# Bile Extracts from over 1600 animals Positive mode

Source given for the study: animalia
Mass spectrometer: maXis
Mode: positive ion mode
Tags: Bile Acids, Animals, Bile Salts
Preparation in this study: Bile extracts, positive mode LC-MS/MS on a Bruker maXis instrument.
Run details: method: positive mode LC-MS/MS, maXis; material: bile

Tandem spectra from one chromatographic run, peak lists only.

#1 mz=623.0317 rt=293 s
mass         Abund
540.0073     100.0
623.0320     90.0
477.9887     38.2
558.0178     33.6
393.9702     23.2
475.9917     21.8
455.9898     19.3
415.9742     15.3
413.9773     15.0
331.9529     10.6
541.0108     10.4
351.9580     8.4
457.9819     6.6
478.9832     5.9
289.9456     5.8
291.9357     4.7
373.9656     4.6
287.9457     4.2

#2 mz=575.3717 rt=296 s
mass         Abund
504.3146     100.0
184.0748     73.0
505.3214     34.1
379.2985     29.3
524.2712     16.5
253.1997     15.3
148.0063     14.7
380.3031     14.3
126.0246     14.2
250.1099     13.7
241.1963     13.7
145.1058     12.6
227.1802     11.0
522.3230     9.8
159.1169     9.6
506.2974     9.6
104.1080     8.5
199.1454     8.2

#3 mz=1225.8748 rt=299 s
mass         Abund
373.2722     100.0
355.2622     39.3
374.2757     26.0
817.5840     25.1
818.5877     13.0
356.2655     10.1
391.2826     8.3
799.5737     7.9
800.5795     3.9
819.5907     3.4
375.2783     3.2
781.5647     2.3
392.2876     2.1

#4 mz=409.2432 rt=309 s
mass         Abund
184.0787     100.0
407.2221     86.3
269.1442     62.8
309.1703     53.0
309.1420     40.3
213.1636     37.9
173.0969     37.3
184.0526     35.2
295.1412     35.2
349.2211     33.2
255.2126     32.6
183.1314     31.5
121.1056     30.9
193.1087     29.5
211.1454     28.5
218.0621     27.9
165.0836     25.9
284.1812     25.9

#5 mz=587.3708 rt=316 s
mass         Abund
502.2972     100.0
377.2822     42.2
503.3006     38.9
157.1037     26.3
126.0239     17.8
251.1796     17.4
378.2809     15.8
250.1077     15.2
184.0773     12.1
384.2186     10.9
145.1036     9.7
171.1170     8.9
504.2934     8.6
148.0074     8.2
259.2056     8.0
225.1634     7.9
252.1888     7.5
211.1475     7.3

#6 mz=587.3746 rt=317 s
mass         Abund
502.2990     100.0
377.2809     48.7
184.0747     30.0
503.3075     26.4
250.1046     25.1
126.0251     18.5
528.2673     17.0
148.0036     16.7
251.1755     15.2
349.2904     13.8
500.2792     13.3
378.2730     12.3
131.0925     11.4
157.1062     11.2
211.1463     9.9
420.2225     9.3
223.1475     8.9
522.2669     8.6

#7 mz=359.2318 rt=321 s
mass         Abund
285.1956     100.0
233.0916     48.0
359.2318     41.9
173.0715     26.0
286.1996     17.4
160.0643     17.0
146.0620     11.9
234.0976     6.1
174.0801     4.2
185.0737     4.2
327.2020     3.3
147.0576     2.8
287.2042     2.8
186.0793     2.7
229.1336     2.6
187.0811     2.3
192.0517     2.1

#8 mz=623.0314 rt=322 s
mass         Abund
540.0057     100.0
623.0301     80.4
477.9904     43.7
558.0135     30.1
475.9939     21.7
393.9713     18.0
455.9808     16.8
541.0076     13.1
415.9707     13.0
331.9558     12.4
413.9722     11.1
289.9401     8.2
559.0185     7.5
373.9709     6.6
351.9568     6.2
311.9490     6.1
291.9422     5.9
395.9710     5.6

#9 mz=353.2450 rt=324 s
mass         Abund
353.2445     100.0
237.1644     57.2
211.1459     56.9
252.1852     52.3
225.1616     44.2
197.1366     32.7
145.1047     32.6
133.1045     31.3
157.1028     30.1
245.1497     29.6
185.1360     28.3
119.0878     22.4
171.1158     20.8
159.1216     20.2
213.1606     20.2
105.0713     20.1
107.0863     19.6
212.1538     18.6

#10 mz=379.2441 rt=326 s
mass         Abund
379.2448     100.0
184.0729     17.2
147.1223     5.9
209.1178     3.7
153.0836     3.0
125.0013     2.9
142.0985     2.9
148.0077     2.9
344.2132     2.9
377.3912     2.8
181.0489     2.8

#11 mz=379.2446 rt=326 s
mass         Abund
379.2436     100.0
184.0755     13.2
377.2083     3.7
121.1040     3.5
235.0924     3.3
322.2015     3.2
349.1818     2.9
349.2234     2.7
150.0679     2.6
360.2846     2.3
97.1048      2.3
363.2151     2.2
173.0988     2.2
168.1002     2.2
175.1196     2.2
161.0663     2.1
329.1746     2.1
123.0405     2.0

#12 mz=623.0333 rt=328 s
mass         Abund
540.0068     100.0
623.0347     88.0
477.9864     39.7
558.0186     24.5
475.9939     23.7
455.9869     21.4
393.9733     20.4
541.0066     15.1
415.9743     14.5
413.9786     13.6
331.9512     11.9
289.9440     7.5
351.9587     7.4
478.9865     6.5
373.9671     6.1
290.9296     5.8
269.9382     5.6
559.0258     5.5

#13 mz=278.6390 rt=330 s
mass         Abund
184.0749     100.0
240.0983     21.9
104.1093     19.2
216.9783     18.3
228.9806     17.6
190.9616     12.0
125.0062     10.7
167.0242     9.8
246.9903     9.7
198.9749     9.0
224.1061     8.3
149.0115     8.2
244.0287     8.0
185.0846     7.3
105.0744     6.8
112.9932     6.2
181.0286     5.6
107.0876     5.3

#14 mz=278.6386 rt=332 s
mass         Abund
184.0749     100.0
216.9780     29.9
104.1095     29.8
240.0963     22.8
228.9814     20.1
149.0188     14.3
124.9980     13.3
246.9932     12.0
233.1344     11.9
198.9709     9.2
172.9516     9.0
258.0429     8.7
107.0884     8.6
112.9909     7.5
167.0275     7.5
106.1156     6.9
185.0726     6.7
117.0735     6.5

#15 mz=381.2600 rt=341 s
mass         Abund
381.2570     100.0
184.0753     14.0
379.2444     7.4
351.2492     4.0
105.0727     3.0
145.1071     2.8
175.1461     2.7
199.1558     2.5
201.1650     2.5
181.1018     2.4
104.1145     2.4
125.0008     2.1
185.1340     2.0
146.1115     1.7
133.1035     1.7
203.1447     1.6
187.1027     1.6

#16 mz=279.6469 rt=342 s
mass         Abund
184.0764     100.0
240.1016     60.9
181.0269     24.0
216.9777     19.1
125.0065     13.2
241.1083     10.7
104.1070     10.6
95.0907      9.4
277.2184     9.2
185.0755     8.8
234.9806     8.6
98.9876      7.6
139.0326     7.6
133.1016     7.4
180.9925     7.0
119.0639     6.9
224.1058     6.8
233.1314     6.7

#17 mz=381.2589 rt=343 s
mass         Abund
381.2592     100.0
184.0723     10.8
209.1129     2.7
133.0695     2.2
178.1282     2.2
185.0846     1.7
175.1494     1.6
351.2271     1.6
161.1366     1.5
349.2285     1.5
220.1492     1.5
171.0661     1.4
302.1296     1.4
379.3297     1.4
379.3911     1.4
203.9279     1.3
251.1010     1.3
98.9890      1.3

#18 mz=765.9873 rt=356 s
mass         Abund
518.3209     100.0
459.2458     37.6
184.0744     32.8
104.1095     28.6
519.3206     23.7
496.3366     14.3
460.2543     10.2
185.0786     6.2
520.3216     4.3
464.2725     3.7
544.3337     3.7
146.9796     2.4
497.3407     2.4
522.3619     2.4
542.3180     2.3
518.1735     2.2
478.3273     2.2

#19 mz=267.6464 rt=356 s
mass         Abund
184.0756     100.0
216.9789     44.2
228.9793     28.0
149.0143     21.2
167.0254     19.3
190.9663     19.3
125.0042     12.6
112.9925     10.2
104.1097     8.0
246.9944     7.9
184.0399     7.6
258.0428     6.8
254.9959     6.6
210.9673     6.2
130.9986     6.2
216.9224     5.6
167.0597     5.5
151.1121     5.3

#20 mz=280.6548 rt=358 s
mass         Abund
184.0742     100.0
240.1007     69.4
216.9826     34.5
181.0285     23.9
233.1380     19.1
185.0766     18.6
124.9994     15.6
104.1105     14.8
258.0480     13.6
228.9817     13.5
167.0270     13.3
149.0148     11.2
139.0259     10.5
136.9309     9.1
151.1121     9.1
228.9588     9.0
210.0931     8.8
184.0283     8.6

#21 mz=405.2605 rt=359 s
mass         Abund
184.0750     100.0
125.0032     13.2
185.0729     11.1
184.0344     9.4
290.2151     9.4
163.1161     9.2
226.1530     7.9
139.1196     7.1
278.1827     6.7
210.1494     6.2
134.1082     6.0
163.1517     5.8
237.1786     5.7
140.1128     5.4
344.6836     5.4
258.0533     5.2
353.2507     5.2
219.0739     5.1

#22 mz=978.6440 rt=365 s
mass         Abund
544.3351     100.0
485.2638     34.3
545.3412     26.8
104.1104     20.9
486.2620     9.2
546.3419     6.5
184.0723     4.0
522.3508     2.2
542.3305     2.1

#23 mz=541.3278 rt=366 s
mass         Abund
485.2614     100.0
104.1099     28.1
146.9842     13.0
339.2873     10.2
486.2680     9.5
184.0744     7.5
483.2461     3.8

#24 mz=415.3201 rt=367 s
mass         Abund
379.2981     100.0
184.0745     97.2
321.2576     56.2
173.0980     30.8
380.3004     29.4
211.1457     21.5
223.1482     21.1
147.1196     20.2
397.2905     20.1
267.1757     19.5
185.1338     15.7
155.0894     15.2
241.1643     14.3
225.1217     13.4
159.0851     12.9
415.3203     12.9
133.1055     12.7
131.0830     12.7

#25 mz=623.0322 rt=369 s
mass         Abund
540.0105     100.0
623.0327     80.5
477.9909     32.9
558.0195     32.6
184.0766     30.1
393.9728     24.9
475.9898     17.6
455.9792     15.4
413.9757     15.3
415.9687     14.6
541.0079     11.1
331.9516     10.1
351.9625     9.1
289.9403     8.5
290.9264     8.1
457.9775     7.3
333.9527     6.8
559.0267     5.3

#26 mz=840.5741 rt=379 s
mass         Abund
546.3503     100.0
487.2769     89.5
184.0745     68.1
146.9842     53.7
547.3574     28.5
488.2838     23.5
341.3016     23.1
104.1092     6.4
489.2880     6.1
342.2937     4.9
548.3455     4.3
661.4841     4.3
184.0340     4.0
485.2539     3.8
489.2579     3.5
349.2295     3.4
185.0820     3.3
544.3142     3.1

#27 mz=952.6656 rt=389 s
mass         Abund
546.3505     100.0
487.2780     50.4
547.3553     31.6
104.1092     30.4
184.0715     19.5
488.2731     16.4
146.9822     6.0
524.3546     5.0
548.3557     3.9
525.3660     3.4
546.2158     3.1
489.3034     2.2
547.2427     2.0

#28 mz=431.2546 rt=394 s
mass         Abund
169.0265     100.0
113.0014     64.9
184.0719     47.8
429.3093     29.4
273.2196     8.5
261.1310     6.6
255.2069     5.6
245.2131     4.7
204.9828     4.3
99.0476      4.0
135.1207     3.5
239.2269     3.4
204.9653     3.4
246.2302     3.3
105.0760     3.3
171.0332     3.3
194.1044     3.1
255.1779     3.1

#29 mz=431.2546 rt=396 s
mass         Abund
169.0283     100.0
113.0020     74.1
184.0733     49.5
109.1011     11.4
429.3179     10.6
95.0902      7.2
115.0029     7.0
191.0827     5.5
119.0854     5.4
273.2191     5.1
205.1220     5.0
429.2185     4.6
185.0788     4.6
170.0286     4.4
299.2559     4.3
147.1190     3.9
149.1326     3.9
285.1154     3.9

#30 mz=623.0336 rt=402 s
mass         Abund
540.0074     100.0
623.0287     83.7
184.0736     83.0
477.9849     37.6
558.0136     27.7
455.9856     26.1
475.9901     23.0
393.9732     19.3
541.0063     17.6
415.9719     16.3
289.9444     13.4
413.9705     13.0
331.9484     10.6
457.9846     8.5
353.9543     8.3
204.9754     7.5
351.9625     7.1
373.9622     7.1

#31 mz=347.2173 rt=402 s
mass         Abund
347.2179     100.0
345.2042     12.0
184.0693     5.5
211.0387     4.9
202.9547     4.4
117.0722     4.4
231.0822     4.0
173.1380     3.9
235.1287     3.9
164.9254     3.8
315.1930     3.6
95.0880      3.6
115.0620     3.6
147.0735     3.5
241.0153     3.5
160.9926     3.4

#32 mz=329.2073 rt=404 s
mass         Abund
329.2083     100.0
135.1202     10.6
149.1301     8.8
121.1073     8.3
135.1058     7.7
125.0187     7.1
109.0995     6.9
146.9942     6.3
145.0554     5.7
95.0951      5.5
157.1118     5.5
109.0839     5.5
205.1453     5.4

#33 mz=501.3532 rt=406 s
mass         Abund
501.3541     100.0
184.0735     22.8
185.0740     2.4
219.0645     1.9
139.1185     1.7
499.3434     1.6
124.9999     1.4
104.1090     1.4
113.0023     1.4
175.1490     1.3
126.0285     1.3
184.0050     1.1
189.1646     1.1
327.1176     1.1
185.1216     1.0
109.1048     1.0
230.1309     1.0
242.9677     0.9

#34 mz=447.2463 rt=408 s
mass         Abund
313.2745     100.0
184.0754     57.8
447.2446     55.9
134.9834     29.9
209.0210     22.6
113.0048     16.6
337.2703     12.4
169.0253     11.3
314.2809     10.2
353.2697     9.8
314.2586     8.5
95.0854      7.7
185.0793     7.3
313.2094     6.4
165.0872     5.9
257.2429     5.7
176.9845     5.0
140.0717     4.8

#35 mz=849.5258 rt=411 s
mass         Abund
169.0272     100.0
313.2720     99.9
184.0736     50.7
314.2735     21.1
407.2548     19.1
469.2244     11.7
187.0367     8.8
113.0002     6.1
408.2521     4.4
470.2305     3.7
170.0306     3.6
239.2395     3.5
185.0777     3.4
315.2812     2.8
437.1967     2.0

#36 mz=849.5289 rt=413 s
mass         Abund
313.2733     100.0
169.0275     95.7
184.0743     90.4
407.2521     21.5
314.2778     18.1
469.2272     10.8
187.0358     9.0
113.0013     7.6
185.0773     5.0
408.2584     4.7
170.0335     4.6
239.2367     3.1
146.9850     3.0
315.2779     2.9
470.2358     2.5
186.0820     2.3
793.4643     2.2
407.1859     2.1

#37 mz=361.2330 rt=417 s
mass         Abund
361.2321     100.0
335.1891     11.1
335.1672     7.7
336.1880     6.1
184.0622     5.4
177.1322     3.8
142.0748     3.5
319.1753     3.5
107.0915     3.4

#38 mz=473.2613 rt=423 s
mass         Abund
473.2574     100.0
339.2888     89.3
184.0746     64.4
134.9827     45.5
209.0214     34.4
379.2879     19.1
340.2775     14.7
95.0896      13.5
121.1110     11.3
455.2537     11.1
441.2500     9.9
185.0699     9.5
108.0898     8.1
97.1056      7.9
109.1040     7.7
189.1282     7.1
176.9767     6.7
152.9963     6.5

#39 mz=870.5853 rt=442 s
mass         Abund
184.0746     100.0
687.5186     34.6
811.4962     22.8
870.5771     22.6
685.4847     22.3
809.4731     15.6
812.5181     15.5
688.5140     15.4
868.5767     11.3
686.5062     9.8
810.4947     8.7
185.0728     7.6
689.5163     5.0
146.9809     4.1
813.4927     3.9
815.4930     3.8
809.4034     3.7
683.4861     3.5

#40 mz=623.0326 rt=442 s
mass         Abund
540.0076     100.0
623.0281     79.4
477.9866     44.4
475.9927     23.8
558.0175     20.5
184.0769     20.0
393.9734     19.6
455.9849     18.8
331.9520     18.1
289.9402     14.2
415.9748     13.4
413.9788     10.0
541.0031     9.5
269.9343     7.1
373.9584     7.1
309.9546     7.0
349.9645     6.5
329.9597     6.4

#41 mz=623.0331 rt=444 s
mass         Abund
540.0056     100.0
623.0299     96.1
477.9892     39.2
558.0216     32.7
455.9925     25.4
475.9888     23.4
413.9741     20.2
393.9677     20.0
541.0108     16.3
331.9503     13.9
415.9697     12.8
351.9574     12.2
289.9395     10.7
457.9803     9.3
478.9728     8.9
184.0708     8.1
395.9701     7.6
290.9196     7.6

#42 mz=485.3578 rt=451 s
mass         Abund
485.3575     100.0
184.0750     12.4
283.2602     7.4
451.2230     6.4
103.0795     4.1
200.2012     4.0
184.0536     3.5
109.0129     3.5
289.1696     3.4

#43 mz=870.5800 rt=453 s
mass         Abund
184.0742     100.0
687.5125     78.3
811.5052     54.0
688.5225     30.2
812.5157     26.7
870.5792     23.0
685.5021     18.4
809.4954     11.7
810.4847     10.0
689.5150     8.8
813.5033     8.4
688.4507     7.7
686.4897     7.6
146.9832     5.7
185.0798     4.7
868.5706     4.1
690.5219     3.9
683.4758     3.4

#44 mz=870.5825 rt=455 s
mass         Abund
687.5145     100.0
811.5110     76.1
184.0747     62.0
870.5857     53.1
688.5200     41.9
812.5129     32.1
685.4998     23.5
809.4926     20.5
813.5138     14.5
689.5216     12.6
686.5080     10.3
810.4981     9.9
868.5552     8.1
683.4907     8.1
684.4941     6.0
808.4784     5.1
185.0758     4.7
690.5306     4.5

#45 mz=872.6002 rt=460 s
mass         Abund
689.5305     100.0
184.0742     90.0
813.5223     82.2
872.5939     61.2
690.5312     44.6
814.5245     38.6
687.5198     20.4
691.5477     14.0
815.5033     10.2
811.5118     10.1
688.5177     9.9
146.9851     8.6
812.5092     6.8
185.0752     6.7
870.6028     6.3
808.5822     6.1
686.5037     5.3
813.3749     4.6

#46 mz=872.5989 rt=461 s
mass         Abund
689.5330     100.0
813.5250     71.0
872.5998     45.7
690.5352     41.7
814.5289     33.9
184.0749     26.0
815.5258     10.8
691.5367     9.8
687.5163     6.3
146.9837     5.8
808.5851     4.8
811.5110     2.9
812.5263     2.4
816.5309     2.2
870.5953     2.2
659.4813     2.0

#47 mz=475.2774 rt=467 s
mass         Abund
341.3034     100.0
475.2742     74.9
342.3102     48.0
134.9828     42.3
209.0179     39.6
184.0739     13.5
109.1046     11.3
381.2944     9.8
457.2559     7.7
137.1331     7.5
363.2605     7.2
473.2480     7.0
179.0752     6.8
191.0150     6.8
95.0867      6.4
286.2779     6.3
157.1201     6.2
191.1806     6.1

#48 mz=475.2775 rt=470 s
mass         Abund
475.2757     100.0
341.3023     77.7
134.9835     26.0
209.0185     26.0
342.3057     20.7
381.2929     10.0
109.1039     5.5
285.2709     5.0
191.0094     4.9
443.2300     4.6
184.0757     4.3
457.2707     4.1
176.9980     3.9
95.0885      3.6
342.2640     3.5
176.9769     2.8
123.1194     2.7
267.2659     2.6

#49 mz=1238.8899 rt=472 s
mass         Abund
184.0737     100.0
786.5997     49.8
787.5995     23.9
782.5652     9.3
185.0780     8.0
788.6085     5.4
783.5652     5.0
808.5799     2.4

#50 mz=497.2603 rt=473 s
mass         Abund
497.2588     100.0
465.2277     79.7
156.9652     60.9
466.2365     23.4
184.0735     16.9
212.9898     11.5
124.9386     7.9
467.2436     4.4
198.9702     3.1
463.2197     3.0
126.0160     2.8
329.2556     2.5
124.9039     2.4
212.1617     2.4
313.2252     2.4
212.2409     2.3

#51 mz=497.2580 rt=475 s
mass         Abund
497.2590     100.0
156.9644     80.6
465.2329     74.0
212.9890     22.3
466.2263     16.6
184.0748     8.5
124.9354     5.8
185.0768     4.4
104.1119     3.6
191.0146     3.2
198.9533     2.8
210.1152     2.8
467.2495     2.8
313.2596     2.7
329.2496     2.6
126.0083     2.6
230.8042     2.5
330.2448     2.5

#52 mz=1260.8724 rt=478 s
mass         Abund
808.5804     100.0
809.5842     48.5
184.0750     35.7
810.5930     31.9
749.5109     16.3
811.5986     11.9
750.5196     8.4
783.5658     4.5
146.9816     4.4
625.5084     4.2
782.5575     4.1
812.6104     3.6
809.4282     3.4
185.0786     2.7
783.5269     2.5
626.4888     2.2
832.5745     2.2

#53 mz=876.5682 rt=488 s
mass         Abund
184.0733     100.0
808.5770     27.9
146.9805     22.8
749.5065     15.1
625.5128     13.4
809.5901     8.0
750.5134     6.8
185.0795     5.8
626.5206     4.3
603.5450     4.1
808.4817     4.1
809.5085     3.9
810.5809     3.8
627.5165     3.7
749.4355     2.9
874.5940     2.8
752.5053     2.7
465.2330     2.4

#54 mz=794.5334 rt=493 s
mass         Abund
184.0739     100.0
611.4645     51.3
146.9825     25.4
735.4562     19.3
612.4623     16.3
736.4588     9.3
613.4702     8.0
794.5261     7.1
749.5011     5.8
737.4691     5.5
625.5139     5.3
185.0799     5.1
614.4701     3.6
603.5361     3.5
735.3535     2.7
782.5667     2.4
750.5148     2.1
599.4972     2.1

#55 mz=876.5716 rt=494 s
mass         Abund
808.5826     100.0
184.0740     77.9
146.9847     70.9
749.5113     65.6
625.5104     64.6
809.5872     47.9
264.2686     22.4
810.5809     21.1
750.5102     20.6
626.5212     20.5
603.5312     15.1
625.4278     11.2
536.5076     9.1
185.0763     8.2
603.4608     6.7
518.4916     6.3
751.5366     5.9
465.2312     5.8

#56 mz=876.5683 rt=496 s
mass         Abund
808.5797     100.0
146.9825     74.9
184.0749     52.2
749.5121     45.0
625.5204     40.8
809.5823     37.8
626.5200     22.2
750.4830     18.2
603.5343     17.4
810.5782     11.3
604.5272     7.7
264.2678     7.4
809.4776     7.0
751.5136     5.9
808.4203     4.9
147.9890     4.8
164.9884     4.7
518.4894     4.6

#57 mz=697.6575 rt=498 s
mass         Abund
360.3132     100.0
184.0740     39.5
361.3318     19.7
360.2512     10.2
361.2767     6.7
362.3247     5.9
497.2638     5.3
275.1064     5.3
398.1858     5.0

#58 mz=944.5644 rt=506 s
mass         Abund
808.5768     100.0
749.5110     58.0
625.5089     52.6
146.9812     46.2
809.5784     45.4
750.5091     29.8
626.5170     23.0
184.0730     17.5
810.5770     12.7
603.5359     11.3
808.4495     9.3
811.6004     8.2
184.0536     8.2
604.5338     7.0
750.3574     7.0
627.5202     6.8
625.3977     5.8
811.5600     5.5

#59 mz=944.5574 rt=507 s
mass         Abund
808.5875     100.0
809.5814     53.1
810.5800     21.6
749.5055     19.8
808.4503     12.6
146.9800     7.3
876.5364     6.1
750.5156     5.9
809.4387     4.7
625.5165     4.6
184.0759     4.3
808.3516     4.1
811.6188     4.1
782.5707     3.4
878.5574     3.2
751.5217     3.0
806.4901     2.9
810.5062     2.8

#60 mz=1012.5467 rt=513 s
mass         Abund
808.5839     100.0
809.5958     62.8
146.9822     36.7
749.4874     25.5
184.0721     23.7
625.5110     22.5
810.5930     22.0
749.5295     21.6
808.4846     20.9
750.5145     11.2
626.4974     8.7
625.4028     8.2
626.5304     8.2
810.5192     8.1
808.2860     5.9
627.5308     5.8
465.2095     5.7
811.5223     5.4
